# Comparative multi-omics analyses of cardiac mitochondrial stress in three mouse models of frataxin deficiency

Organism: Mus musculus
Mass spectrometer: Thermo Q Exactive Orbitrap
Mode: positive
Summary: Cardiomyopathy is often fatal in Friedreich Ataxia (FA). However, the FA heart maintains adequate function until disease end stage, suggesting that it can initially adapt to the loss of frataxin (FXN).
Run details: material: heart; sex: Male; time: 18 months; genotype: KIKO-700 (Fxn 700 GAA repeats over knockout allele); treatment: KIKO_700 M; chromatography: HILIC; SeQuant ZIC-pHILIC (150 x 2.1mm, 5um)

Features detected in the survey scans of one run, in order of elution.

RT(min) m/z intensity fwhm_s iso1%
12.25 559.107 7.3e4 13 -
12.25 194.033 5.3e4 14 -
12.25 262.140 5.2e4 33 -
12.25 519.128 4.6e4 13 -
12.25 617.076 3.8e4 6 -
12.25 198.168 3.2e4 349 -
12.25 249.999 3.0e4 8 -
12.27 216.015 2.0e5 13 -
12.27 634.116 9.5e4 9 -
12.27 195.017 9.2e4 12 -
12.27 564.099 7.1e4 10 -
12.27 536.080 6.6e4 10 -
12.27 136.048 4.6e4 13 -
12.27 656.098 4.5e4 8 -
12.27 290.021 4.3e4 10 -
12.29 445.061 2.3e5 10 11
12.29 305.047 1.1e5 14 -
12.29 416.374 6.2e4 66 -
12.29 343.165 4.1e4 15 -
12.29 347.025 3.5e4 10 -
12.29 227.125 3.4e4 12 -
12.29 153.139 3.3e4 317 -
12.29 560.161 2.9e4 6 -
12.31 639.074 1.7e5 9 15
12.31 337.172 1.7e5 15 13
12.31 468.126 1.1e5 9 -
12.31 423.131 1.1e5 13 -
12.31 212.052 8.9e4 12 -
12.31 237.997 7.4e4 12 -
12.31 278.087 6.0e4 14 -
12.31 342.070 5.4e4 12 -
12.31 325.102 4.1e4 10 -
12.31 291.017 4.0e4 8 -
12.31 569.057 4.0e4 17 -
12.31 333.117 3.3e4 10 -
12.31 850.111 3.2e4 5 -
12.31 332.043 3.0e4 6 -
12.31 325.154 2.8e4 15 -
12.34 296.098 1.1e5 17 -
12.34 194.049 6.2e4 12 -
12.34 661.056 5.0e4 10 -
12.34 114.062 4.6e4 50 -
12.34 451.161 3.5e4 8 -
12.34 132.072 3.4e4 59 -
12.34 315.159 3.4e4 15 -
12.34 210.076 2.6e4 14 -
12.36 245.042 2.8e5 14 -
12.36 615.155 1.6e5 13 23
12.36 333.169 1.5e5 18 -
12.36 260.197 8.6e4 17 -
12.36 279.072 7.0e4 27 -
12.36 270.148 5.0e4 18 -
12.36 262.069 5.0e4 17 -
12.36 819.126 4.6e4 9 -
12.36 452.085 4.1e4 8 -
12.36 345.250 3.2e4 13 -
12.38 450.019 2.1e5 20 10
12.38 389.132 9.3e4 24 -
12.38 114.063 3.5e4 37 -
12.38 83.062 3.1e4 9 -
12.38 510.028 2.8e4 10 -
12.38 158.165 2.7e4 14 -
12.40 177.087 1.1e5 19 -
12.40 255.065 8.0e4 15 -
12.40 263.031 7.8e4 13 -
12.40 161.129 4.2e4 13 -
12.40 472.001 3.8e4 9 -
12.40 157.080 3.7e4 23 -
12.40 626.119 3.5e4 9 -
12.40 128.954 3.0e4 6 -
12.40 255.009 2.8e4 9 -
12.40 237.054 2.7e4 6 -
12.40 120.081 2.5e4 322 -
12.42 560.092 1.1e5 10 -
12.42 405.010 4.2e4 13 -
12.42 582.073 3.3e4 6 -
12.44 630.072 1.1e5 14 -
12.44 393.019 5.2e4 6 -
12.44 284.197 2.9e4 22 -
12.44 309.166 2.7e4 9 -
12.44 652.054 2.6e4 6 -
12.46 625.116 1.8e5 14 -
12.46 205.155 7.5e4 13 -
12.46 469.050 6.7e4 11 -
12.46 422.036 5.3e4 15 -
12.46 543.051 2.7e4 6 -
12.46 798.067 2.6e4 8 -
12.46 589.096 2.5e4 5 -
12.49 335.074 2.0e5 13 13
12.49 484.277 7.2e4 14 -
12.49 795.115 6.4e4 9 -
12.49 956.137 4.2e4 8 -
12.49 357.056 2.7e4 8 -
12.49 338.077 2.6e4 8 -
12.49 123.079 2.6e4 80 -
12.51 250.092 1.2e5 10 -
12.51 776.085 8.9e4 11 -
12.51 719.084 8.1e4 9 -
12.51 490.996 6.1e4 10 -
12.51 512.056 3.0e4 9 -
